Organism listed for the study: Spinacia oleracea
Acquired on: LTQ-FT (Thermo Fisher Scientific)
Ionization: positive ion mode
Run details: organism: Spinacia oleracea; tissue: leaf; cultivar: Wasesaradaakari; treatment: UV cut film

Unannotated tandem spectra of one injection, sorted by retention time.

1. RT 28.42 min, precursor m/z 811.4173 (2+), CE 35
m/z 666.0545 h 21; m/z 679.7645 h 35; m/z 680.4307 h 48; m/z 722.9722 h 14; m/z 736.5372 h 100; m/z 737.4142 h 18; m/z 788.1198 h 16; m/z 1164.3964 h 19; m/z 1165.4403 h 17; m/z 1221.4454 h 10

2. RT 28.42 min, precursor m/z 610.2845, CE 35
m/z 195.1056 h 18; m/z 236.2058 h 9; m/z 365.2934 h 13; m/z 368.1304 h 13; m/z 397.2176 h 94; m/z 398.2668 h 24; m/z 436.1798 h 14; m/z 448.1592 h 100; m/z 449.2672 h 19; m/z 577.2067 h 23

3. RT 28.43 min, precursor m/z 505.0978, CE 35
m/z 329.0493 h 100

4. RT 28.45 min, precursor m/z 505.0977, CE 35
m/z 329.0829 h 100

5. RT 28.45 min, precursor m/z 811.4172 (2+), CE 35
m/z 665.7252 h 12; m/z 666.4178 h 18; m/z 680.0184 h 75; m/z 680.9796 h 12; m/z 722.5550 h 19; m/z 736.5588 h 100; m/z 737.4559 h 17; m/z 788.0381 h 14; m/z 1164.4637 h 21; m/z 1165.4862 h 16

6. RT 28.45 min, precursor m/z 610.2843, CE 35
m/z 195.1116 h 17; m/z 365.1965 h 14; m/z 368.1909 h 11; m/z 397.2311 h 100; m/z 398.2041 h 21; m/z 436.0740 h 12; m/z 448.1272 h 97; m/z 449.2072 h 21; m/z 577.2414 h 23; m/z 578.2864 h 9

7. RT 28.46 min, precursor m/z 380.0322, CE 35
m/z 310.1111 h 13; m/z 311.1509 h 42; m/z 311.9979 h 100

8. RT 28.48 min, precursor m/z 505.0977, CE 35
m/z 329.1088 h 100

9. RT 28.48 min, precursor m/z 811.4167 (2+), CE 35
m/z 666.1638 h 33; m/z 679.7558 h 43; m/z 680.4813 h 78; m/z 722.9755 h 19; m/z 736.2319 h 59; m/z 737.0030 h 100; m/z 788.1644 h 21; m/z 1164.4264 h 26; m/z 1165.4772 h 25; m/z 1222.5039 h 17

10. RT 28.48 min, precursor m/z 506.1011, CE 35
m/z 329.0921 h 100; m/z 330.1107 h 22

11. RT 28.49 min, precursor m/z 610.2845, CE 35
m/z 195.1252 h 19; m/z 236.1644 h 9; m/z 365.2326 h 14; m/z 368.1713 h 11; m/z 397.2365 h 92; m/z 398.3404 h 22; m/z 436.0975 h 13; m/z 448.2066 h 100; m/z 449.2902 h 20; m/z 577.2175 h 25

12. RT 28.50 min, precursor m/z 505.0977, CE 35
m/z 329.0598 h 100

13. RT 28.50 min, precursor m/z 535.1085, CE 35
m/z 359.0957 h 100

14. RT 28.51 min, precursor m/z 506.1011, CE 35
m/z 329.1410 h 100; m/z 330.0972 h 14

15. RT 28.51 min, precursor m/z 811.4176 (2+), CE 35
m/z 666.0443 h 21; m/z 680.0600 h 62; m/z 680.9569 h 14; m/z 722.7175 h 20; m/z 736.6066 h 100; m/z 737.4199 h 16; m/z 788.5045 h 12; m/z 1164.4272 h 18; m/z 1165.5146 h 16; m/z 1221.4572 h 10

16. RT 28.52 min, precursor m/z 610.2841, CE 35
m/z 195.0602 h 19; m/z 236.1737 h 10; m/z 365.2175 h 14; m/z 368.1362 h 13; m/z 397.1843 h 98; m/z 398.3046 h 23; m/z 436.1153 h 14; m/z 448.1984 h 100; m/z 449.2628 h 22; m/z 577.2584 h 24

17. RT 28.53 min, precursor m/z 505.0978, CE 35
m/z 329.0706 h 100

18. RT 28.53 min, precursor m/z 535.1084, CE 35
m/z 359.1104 h 100

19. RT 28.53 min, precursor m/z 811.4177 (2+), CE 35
m/z 666.0331 h 18; m/z 679.7278 h 33; m/z 680.4488 h 52; m/z 722.7263 h 20; m/z 736.5945 h 100; m/z 737.4512 h 22; m/z 788.4672 h 14; m/z 1164.4583 h 18; m/z 1165.4928 h 16; m/z 1221.4330 h 10

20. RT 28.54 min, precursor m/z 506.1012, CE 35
m/z 329.1078 h 100; m/z 330.0668 h 15

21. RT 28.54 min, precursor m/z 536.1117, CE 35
m/z 359.0649 h 86; m/z 360.0695 h 100

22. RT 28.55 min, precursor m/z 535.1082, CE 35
m/z 359.0917 h 100

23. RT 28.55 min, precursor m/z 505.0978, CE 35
m/z 329.0598 h 100

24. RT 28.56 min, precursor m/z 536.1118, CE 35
m/z 359.0797 h 90; m/z 360.0700 h 100

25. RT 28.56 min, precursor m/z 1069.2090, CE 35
m/z 550.2141 h 55; m/z 626.7774 h 58; m/z 658.9599 h 26; m/z 741.4915 h 100; m/z 830.3079 h 80; m/z 835.7504 h 81; m/z 849.4182 h 92; m/z 866.1553 h 57; m/z 919.3627 h 49; m/z 951.8507 h 73

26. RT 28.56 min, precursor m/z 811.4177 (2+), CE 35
m/z 666.0493 h 19; m/z 680.0430 h 59; m/z 680.9094 h 13; m/z 722.3842 h 10; m/z 723.0815 h 12; m/z 736.5513 h 100; m/z 737.3741 h 12; m/z 788.0505 h 13; m/z 1164.4337 h 16; m/z 1165.4501 h 12

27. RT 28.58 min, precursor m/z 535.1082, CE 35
m/z 359.1171 h 100

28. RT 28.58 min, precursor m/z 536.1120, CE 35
m/z 359.1550 h 100; m/z 360.0937 h 86

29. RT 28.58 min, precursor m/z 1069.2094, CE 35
m/z 552.0434 h 21; m/z 817.3400 h 56; m/z 954.8229 h 38; m/z 997.5579 h 14; m/z 1025.3193 h 57; m/z 1040.3920 h 13; m/z 1045.0210 h 100; m/z 1047.6902 h 44

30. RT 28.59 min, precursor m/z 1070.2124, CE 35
m/z 586.8967 h 60; m/z 866.1143 h 100; m/z 893.6672 h 21; m/z 940.3212 h 21; m/z 975.9890 h 61

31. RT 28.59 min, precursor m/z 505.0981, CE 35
m/z 329.1095 h 100

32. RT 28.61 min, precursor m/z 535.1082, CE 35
m/z 359.0709 h 100

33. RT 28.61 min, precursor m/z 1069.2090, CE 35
m/z 521.3096 h 76; m/z 542.0000 h 32; m/z 655.3792 h 54; m/z 685.9719 h 63; m/z 997.2700 h 47; m/z 1014.1580 h 59; m/z 1019.1440 h 17; m/z 1051.1731 h 100

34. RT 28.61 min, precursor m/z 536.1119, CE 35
m/z 359.1664 h 90; m/z 360.1111 h 100

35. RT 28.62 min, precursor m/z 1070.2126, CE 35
m/z 357.2449 h 15; m/z 503.4363 h 46; m/z 786.3666 h 100; m/z 866.6864 h 25; m/z 1024.5471 h 14; m/z 1042.2294 h 14

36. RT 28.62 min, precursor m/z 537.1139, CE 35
m/z 359.1566 h 70; m/z 360.1423 h 100; m/z 361.1129 h 96

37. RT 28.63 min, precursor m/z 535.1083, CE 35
m/z 359.0596 h 100

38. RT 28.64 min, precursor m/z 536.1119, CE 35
m/z 359.1171 h 80; m/z 360.1042 h 100

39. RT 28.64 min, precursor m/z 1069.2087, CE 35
m/z 655.5287 h 100; m/z 951.9174 h 69

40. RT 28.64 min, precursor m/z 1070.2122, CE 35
m/z 427.3555 h 46; m/z 678.0517 h 20; m/z 772.6465 h 25; m/z 1043.7542 h 100

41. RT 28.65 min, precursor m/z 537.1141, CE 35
m/z 359.0746 h 55; m/z 360.0626 h 100; m/z 361.0624 h 67

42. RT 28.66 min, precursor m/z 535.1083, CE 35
m/z 359.0844 h 100

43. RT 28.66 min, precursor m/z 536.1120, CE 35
m/z 359.1002 h 77; m/z 360.1223 h 100

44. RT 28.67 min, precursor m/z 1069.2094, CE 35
m/z 481.0866 h 100; m/z 865.6854 h 94; m/z 891.8253 h 76

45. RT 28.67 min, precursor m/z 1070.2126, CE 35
m/z 504.9935 h 15; m/z 618.6303 h 20; m/z 678.1558 h 66; m/z 752.3439 h 16; m/z 908.4946 h 7; m/z 994.6401 h 7; m/z 1026.6941 h 100

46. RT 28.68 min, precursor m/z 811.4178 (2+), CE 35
m/z 666.1408 h 27; m/z 680.0850 h 69; m/z 680.9736 h 11; m/z 722.9925 h 13; m/z 736.6058 h 100; m/z 737.4230 h 20; m/z 787.8072 h 11; m/z 1164.4510 h 17; m/z 1165.4441 h 16; m/z 1221.5458 h 11

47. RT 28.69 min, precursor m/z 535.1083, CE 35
m/z 359.0723 h 100

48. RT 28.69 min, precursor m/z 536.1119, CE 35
m/z 359.0760 h 100; m/z 360.0717 h 87

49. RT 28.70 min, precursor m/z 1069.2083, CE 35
m/z 770.6886 h 50; m/z 859.5851 h 76; m/z 950.4592 h 43; m/z 964.2426 h 75; m/z 983.6514 h 100

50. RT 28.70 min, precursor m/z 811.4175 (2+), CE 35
m/z 665.7811 h 12; m/z 666.5267 h 14; m/z 680.0812 h 63; m/z 680.9617 h 12; m/z 722.6238 h 18; m/z 736.5589 h 100; m/z 737.3777 h 21; m/z 788.8178 h 11; m/z 1164.4425 h 19; m/z 1165.4495 h 16

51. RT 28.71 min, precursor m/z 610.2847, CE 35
m/z 195.1038 h 20; m/z 236.1457 h 9; m/z 365.1940 h 12; m/z 368.1590 h 11; m/z 397.2147 h 98; m/z 398.3107 h 24; m/z 436.1467 h 13; m/z 448.1800 h 100; m/z 449.2159 h 27; m/z 577.2676 h 24

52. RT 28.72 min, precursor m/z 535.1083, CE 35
m/z 359.0399 h 100

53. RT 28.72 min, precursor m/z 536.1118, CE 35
m/z 359.1595 h 97; m/z 360.1111 h 100

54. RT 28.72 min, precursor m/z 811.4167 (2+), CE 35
m/z 665.7621 h 15; m/z 666.4888 h 16; m/z 680.0144 h 64; m/z 680.9612 h 13; m/z 722.6326 h 18; m/z 736.5564 h 100; m/z 737.4333 h 16; m/z 788.0707 h 17; m/z 1164.4677 h 18; m/z 1165.5193 h 13

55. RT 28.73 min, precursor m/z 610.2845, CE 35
m/z 195.0666 h 18; m/z 236.1475 h 10; m/z 365.2524 h 15; m/z 368.1412 h 11; m/z 397.2007 h 99; m/z 398.2350 h 21; m/z 436.1392 h 12; m/z 448.1512 h 100; m/z 449.1715 h 22; m/z 577.1859 h 24

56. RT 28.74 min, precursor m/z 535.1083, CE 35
m/z 359.1297 h 100

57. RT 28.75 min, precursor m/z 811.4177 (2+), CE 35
m/z 666.0721 h 17; m/z 679.7606 h 29; m/z 680.4268 h 43; m/z 723.0291 h 12; m/z 736.5609 h 100; m/z 737.3633 h 18; m/z 787.8958 h 9; m/z 788.6458 h 16; m/z 1164.5015 h 15; m/z 1165.4604 h 14

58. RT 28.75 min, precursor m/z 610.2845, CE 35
m/z 195.1017 h 15; m/z 365.1979 h 14; m/z 368.1956 h 11; m/z 397.2325 h 100; m/z 398.2430 h 23; m/z 436.1362 h 11; m/z 448.1839 h 100; m/z 449.1698 h 22; m/z 577.1732 h 24; m/z 578.2496 h 10

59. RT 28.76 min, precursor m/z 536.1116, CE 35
m/z 359.1398 h 62; m/z 360.1253 h 100

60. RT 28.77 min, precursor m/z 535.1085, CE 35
m/z 359.0994 h 100

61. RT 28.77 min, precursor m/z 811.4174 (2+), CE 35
m/z 665.8050 h 12; m/z 666.4645 h 17; m/z 680.0797 h 71; m/z 722.6067 h 17; m/z 736.5735 h 100; m/z 737.4345 h 16; m/z 788.0977 h 17; m/z 1164.5366 h 19; m/z 1165.5007 h 12; m/z 1222.5007 h 10

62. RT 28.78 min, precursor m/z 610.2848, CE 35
m/z 195.1957 h 17; m/z 236.1944 h 8; m/z 365.2670 h 12; m/z 368.1594 h 10; m/z 397.2167 h 93; m/z 398.3134 h 20; m/z 436.2930 h 11; m/z 448.1849 h 100; m/z 449.1762 h 19; m/z 577.2521 h 22

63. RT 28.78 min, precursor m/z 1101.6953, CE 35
m/z 339.2225 h 6; m/z 485.2924 h 17; m/z 486.2152 h 8; m/z 607.2150 h 10; m/z 647.2211 h 26; m/z 665.2000 h 100; m/z 891.3341 h 6; m/z 892.3169 h 6; m/z 1043.5081 h 20; m/z 1083.5857 h 24

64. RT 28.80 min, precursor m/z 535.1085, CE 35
m/z 359.0871 h 100

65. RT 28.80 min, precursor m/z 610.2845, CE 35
m/z 195.0722 h 17; m/z 365.2104 h 12; m/z 368.1205 h 12; m/z 397.1597 h 99; m/z 398.1906 h 24; m/z 436.1001 h 13; m/z 448.1298 h 100; m/z 449.2237 h 26; m/z 577.2073 h 23; m/z 578.2278 h 10

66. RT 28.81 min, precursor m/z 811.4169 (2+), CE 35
m/z 665.7663 h 14; m/z 666.4489 h 14; m/z 680.0170 h 66; m/z 680.9900 h 9; m/z 722.6910 h 13; m/z 736.5609 h 100; m/z 737.4598 h 17; m/z 788.3940 h 10; m/z 1164.4291 h 19; m/z 1165.4670 h 15

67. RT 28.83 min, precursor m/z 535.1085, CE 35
m/z 359.0936 h 100

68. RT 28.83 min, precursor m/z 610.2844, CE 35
m/z 195.1237 h 17; m/z 365.1754 h 14; m/z 368.1489 h 12; m/z 397.1956 h 100; m/z 398.1923 h 25; m/z 436.1712 h 11; m/z 448.1749 h 98; m/z 449.3040 h 20; m/z 577.1791 h 24; m/z 578.1652 h 9

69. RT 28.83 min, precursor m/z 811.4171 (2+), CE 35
m/z 666.1296 h 24; m/z 679.7259 h 28; m/z 680.4217 h 52; m/z 723.0128 h 12; m/z 736.5743 h 100; m/z 737.3886 h 24; m/z 788.6772 h 16; m/z 1164.4343 h 13; m/z 1165.4240 h 16; m/z 1222.4281 h 10

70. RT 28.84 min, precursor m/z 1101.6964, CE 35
m/z 339.3360 h 5; m/z 485.3407 h 18; m/z 486.2841 h 8; m/z 504.2761 h 6; m/z 607.1838 h 9; m/z 647.2607 h 25; m/z 665.1985 h 100; m/z 892.2465 h 8; m/z 1043.3423 h 17; m/z 1083.5034 h 25

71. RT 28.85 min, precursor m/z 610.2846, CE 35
m/z 195.0925 h 20; m/z 236.1225 h 10; m/z 365.2514 h 14; m/z 368.1887 h 12; m/z 397.2303 h 97; m/z 398.2062 h 23; m/z 436.0556 h 15; m/z 448.1949 h 100; m/z 449.2193 h 24; m/z 577.2194 h 24

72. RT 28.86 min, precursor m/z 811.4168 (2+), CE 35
m/z 666.0809 h 22; m/z 679.9899 h 65; m/z 680.9288 h 12; m/z 722.9814 h 11; m/z 736.5437 h 100; m/z 737.3751 h 20; m/z 788.0792 h 15; m/z 1164.4403 h 22; m/z 1165.4343 h 15; m/z 1221.5046 h 11

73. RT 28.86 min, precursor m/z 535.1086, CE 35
m/z 359.0303 h 100

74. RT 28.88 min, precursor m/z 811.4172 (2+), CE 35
m/z 665.9855 h 22; m/z 680.0231 h 67; m/z 681.0124 h 13; m/z 723.0626 h 11; m/z 736.5795 h 100; m/z 737.4400 h 17; m/z 787.8399 h 10; m/z 1164.4839 h 21; m/z 1165.4816 h 15; m/z 1222.4796 h 10

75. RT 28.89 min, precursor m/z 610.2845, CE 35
m/z 195.1271 h 17; m/z 236.2348 h 11; m/z 365.2200 h 13; m/z 368.0938 h 12; m/z 397.2192 h 100; m/z 398.2212 h 25; m/z 436.2085 h 11; m/z 448.1932 h 96; m/z 449.2586 h 22; m/z 577.2763 h 22

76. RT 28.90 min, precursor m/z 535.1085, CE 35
m/z 359.1053 h 100

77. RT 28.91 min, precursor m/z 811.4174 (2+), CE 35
m/z 666.0511 h 24; m/z 679.8820 h 40; m/z 680.5264 h 32; m/z 722.5883 h 18; m/z 736.5392 h 100; m/z 737.4377 h 13; m/z 788.0928 h 16; m/z 1164.4760 h 20; m/z 1165.4968 h 14; m/z 1221.4648 h 10

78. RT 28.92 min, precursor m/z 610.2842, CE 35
m/z 195.0797 h 18; m/z 236.0883 h 12; m/z 365.2075 h 16; m/z 368.1630 h 12; m/z 397.2012 h 95; m/z 398.3253 h 22; m/z 436.0648 h 15; m/z 448.2078 h 100; m/z 449.2758 h 22; m/z 577.2094 h 23

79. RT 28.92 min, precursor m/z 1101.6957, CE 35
m/z 339.2513 h 6; m/z 485.2773 h 14; m/z 486.1920 h 7; m/z 607.2562 h 10; m/z 647.2423 h 25; m/z 665.3103 h 100; m/z 892.3911 h 6; m/z 970.4188 h 5; m/z 1043.3677 h 14; m/z 1083.6052 h 28

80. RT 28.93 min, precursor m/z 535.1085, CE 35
m/z 359.0532 h 100

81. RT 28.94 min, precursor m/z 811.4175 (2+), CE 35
m/z 666.0850 h 21; m/z 679.6940 h 35; m/z 680.4417 h 41; m/z 722.6030 h 17; m/z 736.5375 h 100; m/z 737.4351 h 12; m/z 788.0659 h 14; m/z 1164.4706 h 17; m/z 1165.4226 h 14; m/z 1221.4841 h 10

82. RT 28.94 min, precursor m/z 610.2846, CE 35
m/z 195.1155 h 18; m/z 236.1293 h 9; m/z 365.2237 h 16; m/z 368.1987 h 12; m/z 397.1954 h 100; m/z 398.2349 h 24; m/z 436.1321 h 15; m/z 448.1888 h 100; m/z 449.2037 h 21; m/z 577.2196 h 23

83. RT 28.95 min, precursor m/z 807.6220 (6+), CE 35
m/z 741.7186 h 22; m/z 742.3328 h 20; m/z 759.9174 h 100; m/z 840.6185 h 46; m/z 847.0452 h 32; m/z 900.4141 h 18; m/z 903.5178 h 31; m/z 919.1024 h 60; m/z 1013.0388 h 96; m/z 1120.5457 h 33

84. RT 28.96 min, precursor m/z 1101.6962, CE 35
m/z 339.0730 h 6; m/z 485.2007 h 18; m/z 486.2356 h 7; m/z 504.3030 h 8; m/z 607.1789 h 10; m/z 647.3450 h 28; m/z 665.2742 h 100; m/z 892.4338 h 6; m/z 1043.3666 h 15; m/z 1083.5291 h 21

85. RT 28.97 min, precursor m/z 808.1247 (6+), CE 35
m/z 741.7534 h 14; m/z 742.4622 h 17; m/z 759.8766 h 59; m/z 840.6758 h 26; m/z 846.9861 h 28; m/z 899.8734 h 16; m/z 903.3622 h 16; m/z 919.1460 h 45; m/z 1012.8789 h 100; m/z 1120.7869 h 15

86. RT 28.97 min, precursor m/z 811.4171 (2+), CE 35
m/z 666.0292 h 26; m/z 680.0132 h 62; m/z 680.9650 h 16; m/z 723.0236 h 17; m/z 736.5751 h 100; m/z 737.5638 h 15; m/z 788.0148 h 14; m/z 793.1802 h 10; m/z 1164.4225 h 18; m/z 1165.4496 h 13

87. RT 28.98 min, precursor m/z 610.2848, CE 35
m/z 195.1012 h 17; m/z 236.2573 h 10; m/z 365.2429 h 12; m/z 368.2387 h 10; m/z 397.2571 h 93; m/z 398.2351 h 23; m/z 436.1058 h 12; m/z 448.2107 h 100; m/z 449.1820 h 23; m/z 577.1948 h 22

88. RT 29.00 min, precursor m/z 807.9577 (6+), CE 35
m/z 741.9426 h 33; m/z 759.8748 h 67; m/z 840.6375 h 26; m/z 846.7110 h 15; m/z 847.4072 h 15; m/z 903.2372 h 13; m/z 903.8621 h 14; m/z 919.0239 h 39; m/z 1012.8742 h 100; m/z 1120.3260 h 14

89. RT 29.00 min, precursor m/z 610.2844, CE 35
m/z 195.1589 h 17; m/z 236.2114 h 10; m/z 365.2119 h 14; m/z 368.2351 h 10; m/z 397.2352 h 98; m/z 398.2418 h 25; m/z 436.0724 h 14; m/z 448.2114 h 100; m/z 449.2108 h 23; m/z 577.2545 h 22

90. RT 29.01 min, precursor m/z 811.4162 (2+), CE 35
m/z 666.0135 h 22; m/z 680.0390 h 68; m/z 722.7141 h 18; m/z 736.5483 h 100; m/z 737.4438 h 14; m/z 788.0499 h 14; m/z 1065.4011 h 10; m/z 1164.5204 h 22; m/z 1165.4744 h 14; m/z 1221.4708 h 12

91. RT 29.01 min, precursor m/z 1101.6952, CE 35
m/z 339.1494 h 5; m/z 485.2744 h 19; m/z 486.2620 h 13; m/z 504.2855 h 5; m/z 607.3545 h 14; m/z 647.3661 h 24; m/z 665.1992 h 100; m/z 891.3398 h 6; m/z 1043.2455 h 14; m/z 1083.5099 h 28

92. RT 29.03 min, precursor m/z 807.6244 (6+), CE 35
m/z 741.8284 h 17; m/z 759.8415 h 79; m/z 767.3854 h 14; m/z 840.6796 h 27; m/z 846.8681 h 19; m/z 899.8596 h 12; m/z 903.5556 h 25; m/z 919.0276 h 47; m/z 1012.8342 h 100; m/z 1120.5330 h 22

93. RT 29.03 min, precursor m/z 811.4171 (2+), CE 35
m/z 666.1135 h 26; m/z 680.0745 h 59; m/z 680.9639 h 11; m/z 723.0197 h 12; m/z 736.5461 h 100; m/z 737.4421 h 15; m/z 1065.4034 h 9; m/z 1164.4880 h 18; m/z 1165.4526 h 16; m/z 1221.5879 h 10

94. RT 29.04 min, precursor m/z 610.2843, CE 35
m/z 195.1579 h 16; m/z 236.1219 h 11; m/z 365.2469 h 14; m/z 368.1647 h 10; m/z 397.1847 h 97; m/z 398.1890 h 23; m/z 436.0903 h 14; m/z 448.1546 h 100; m/z 449.2116 h 23; m/z 577.2094 h 23

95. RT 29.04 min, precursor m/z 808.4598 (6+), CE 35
m/z 742.0659 h 37; m/z 760.1197 h 100; m/z 840.4576 h 23; m/z 841.1158 h 26; m/z 847.0169 h 34; m/z 904.0389 h 31; m/z 919.4349 h 58; m/z 1012.7207 h 67; m/z 1013.4395 h 71; m/z 1120.6084 h 27

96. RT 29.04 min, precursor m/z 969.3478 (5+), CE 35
m/z 676.6295 h 5; m/z 685.1729 h 8; m/z 733.0308 h 5; m/z 741.9379 h 18; m/z 1012.8574 h 5; m/z 1120.3915 h 100; m/z 1158.1770 h 10; m/z 1518.3855 h 4

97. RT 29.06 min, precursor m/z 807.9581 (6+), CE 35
m/z 685.3087 h 13; m/z 741.7823 h 23; m/z 759.9503 h 75; m/z 840.5924 h 28; m/z 847.0374 h 27; m/z 900.0938 h 22; m/z 903.4126 h 26; m/z 919.0880 h 36; m/z 1012.9175 h 100; m/z 1120.6151 h 23

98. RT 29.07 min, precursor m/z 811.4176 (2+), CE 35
m/z 665.8243 h 13; m/z 666.5140 h 17; m/z 680.0546 h 59; m/z 722.6556 h 17; m/z 736.5453 h 100; m/z 737.4612 h 14; m/z 788.1381 h 14; m/z 1164.4984 h 18; m/z 1165.4495 h 13; m/z 1221.4987 h 11

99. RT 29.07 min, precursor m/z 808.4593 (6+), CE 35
m/z 685.5004 h 23; m/z 742.0428 h 44; m/z 759.9944 h 100; m/z 841.2349 h 25; m/z 847.0511 h 36; m/z 903.6021 h 32; m/z 919.3644 h 58; m/z 1012.6647 h 66; m/z 1013.3787 h 60; m/z 1120.7378 h 36

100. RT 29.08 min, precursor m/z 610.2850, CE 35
m/z 195.1075 h 15; m/z 236.2159 h 9; m/z 365.2172 h 13; m/z 368.1611 h 12; m/z 397.1987 h 100; m/z 398.2264 h 24; m/z 436.0881 h 15; m/z 448.1741 h 95; m/z 449.2969 h 25; m/z 577.2069 h 23

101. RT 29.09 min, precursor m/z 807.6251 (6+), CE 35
m/z 685.4511 h 11; m/z 741.7198 h 20; m/z 759.8658 h 77; m/z 840.6857 h 19; m/z 847.0107 h 30; m/z 899.9866 h 12; m/z 903.5093 h 22; m/z 919.0198 h 37; m/z 1012.8788 h 100; m/z 1120.5576 h 17

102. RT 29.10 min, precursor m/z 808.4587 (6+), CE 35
m/z 685.4661 h 13; m/z 741.9919 h 23; m/z 760.0836 h 69; m/z 840.9582 h 33; m/z 847.0883 h 18; m/z 900.1708 h 18; m/z 903.6595 h 22; m/z 919.2003 h 41; m/z 1013.0207 h 100; m/z 1120.5972 h 19

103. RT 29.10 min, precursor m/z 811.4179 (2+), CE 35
m/z 666.1397 h 23; m/z 680.0704 h 63; m/z 722.5580 h 16; m/z 736.5178 h 100; m/z 737.4842 h 18; m/z 788.1022 h 17; m/z 1164.4481 h 21; m/z 1165.5275 h 15; m/z 1221.4575 h 11; m/z 1222.4937 h 10

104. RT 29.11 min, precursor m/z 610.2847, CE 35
m/z 195.0838 h 16; m/z 236.2222 h 10; m/z 365.2046 h 15; m/z 368.1704 h 10; m/z 397.1939 h 92; m/z 398.2740 h 26; m/z 436.0661 h 10; m/z 448.2020 h 100; m/z 449.2878 h 22; m/z 577.2142 h 22

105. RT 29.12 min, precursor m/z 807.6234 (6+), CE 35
m/z 741.9686 h 32; m/z 759.9697 h 100; m/z 840.8517 h 40; m/z 847.0652 h 37; m/z 900.1972 h 24; m/z 918.8759 h 32; m/z 919.5110 h 30; m/z 1012.6702 h 83; m/z 1013.3076 h 53; m/z 1120.7450 h 24

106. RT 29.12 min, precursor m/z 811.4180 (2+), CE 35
m/z 666.0650 h 23; m/z 680.0485 h 71; m/z 680.9822 h 11; m/z 722.5657 h 16; m/z 736.5258 h 100; m/z 737.4405 h 19; m/z 788.4835 h 12; m/z 1164.4349 h 21; m/z 1165.4742 h 12; m/z 1221.4845 h 8

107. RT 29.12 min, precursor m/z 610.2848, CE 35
m/z 195.0618 h 16; m/z 365.2188 h 13; m/z 368.1238 h 12; m/z 397.2091 h 91; m/z 398.2719 h 23; m/z 436.1465 h 12; m/z 448.1469 h 100; m/z 449.2692 h 21; m/z 577.2264 h 21; m/z 578.2061 h 9

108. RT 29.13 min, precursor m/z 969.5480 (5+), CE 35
m/z 676.5798 h 5; m/z 685.3796 h 10; m/z 741.7369 h 18; m/z 742.3873 h 7; m/z 840.7059 h 5; m/z 1012.8159 h 4; m/z 1120.0961 h 33; m/z 1120.8389 h 100; m/z 1158.1918 h 8

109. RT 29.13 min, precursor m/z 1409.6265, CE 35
m/z 1115.3571 h 100

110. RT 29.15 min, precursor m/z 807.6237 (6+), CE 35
m/z 741.7948 h 26; m/z 742.5383 h 11; m/z 759.8415 h 61; m/z 840.6409 h 30; m/z 847.0094 h 22; m/z 900.0262 h 17; m/z 903.7845 h 19; m/z 919.1914 h 39; m/z 1012.8976 h 100; m/z 1120.5839 h 18

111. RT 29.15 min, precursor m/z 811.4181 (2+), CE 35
m/z 665.7918 h 11; m/z 666.5405 h 17; m/z 680.0938 h 72; m/z 680.9885 h 13; m/z 722.6298 h 18; m/z 736.5680 h 100; m/z 737.5395 h 16; m/z 788.1211 h 16; m/z 1164.4869 h 20; m/z 1165.5105 h 18

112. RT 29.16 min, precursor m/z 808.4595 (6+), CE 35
m/z 685.4757 h 22; m/z 742.0237 h 33; m/z 760.0027 h 100; m/z 840.8383 h 49; m/z 847.0158 h 34; m/z 903.4119 h 24; m/z 919.4124 h 38; m/z 1012.6689 h 56; m/z 1013.3731 h 80; m/z 1120.5310 h 17

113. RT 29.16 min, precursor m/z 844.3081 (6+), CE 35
m/z 741.7203 h 31; m/z 742.4396 h 29; m/z 790.6440 h 22; m/z 814.4406 h 83; m/z 894.7291 h 28; m/z 895.3299 h 81; m/z 923.4673 h 31; m/z 951.6360 h 23; m/z 991.8054 h 83; m/z 1085.5812 h 100

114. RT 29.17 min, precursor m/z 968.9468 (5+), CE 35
m/z 676.5532 h 4; m/z 685.4108 h 10; m/z 732.8324 h 5; m/z 741.7530 h 12; m/z 742.3564 h 6; m/z 840.6906 h 7; m/z 1012.7751 h 7; m/z 1120.6064 h 100; m/z 1158.1992 h 9; m/z 1195.5906 h 4

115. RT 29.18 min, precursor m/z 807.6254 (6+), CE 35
m/z 685.4384 h 14; m/z 741.9704 h 32; m/z 759.8038 h 67; m/z 760.6018 h 13; m/z 840.8249 h 39; m/z 846.9789 h 25; m/z 900.0374 h 14; m/z 919.0808 h 44; m/z 1012.8727 h 100; m/z 1120.4033 h 15

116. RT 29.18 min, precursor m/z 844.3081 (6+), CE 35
m/z 685.3122 h 30; m/z 741.8810 h 45; m/z 814.4567 h 62; m/z 895.2331 h 94; m/z 923.8215 h 17; m/z 951.6560 h 22; m/z 972.6226 h 23; m/z 991.6480 h 54; m/z 1072.2567 h 18; m/z 1085.4854 h 100

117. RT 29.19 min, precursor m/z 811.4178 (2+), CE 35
m/z 665.8049 h 17; m/z 666.4947 h 15; m/z 679.7502 h 38; m/z 680.5312 h 42; m/z 723.0456 h 10; m/z 736.5699 h 100; m/z 737.4241 h 16; m/z 788.0742 h 18; m/z 1164.4741 h 21; m/z 1165.4753 h 15

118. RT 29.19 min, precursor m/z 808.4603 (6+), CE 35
m/z 733.1404 h 18; m/z 741.9843 h 50; m/z 760.0779 h 100; m/z 840.7944 h 68; m/z 847.1502 h 46; m/z 903.6364 h 29; m/z 919.3358 h 68; m/z 1012.6941 h 88; m/z 1013.3545 h 92; m/z 1120.7477 h 32
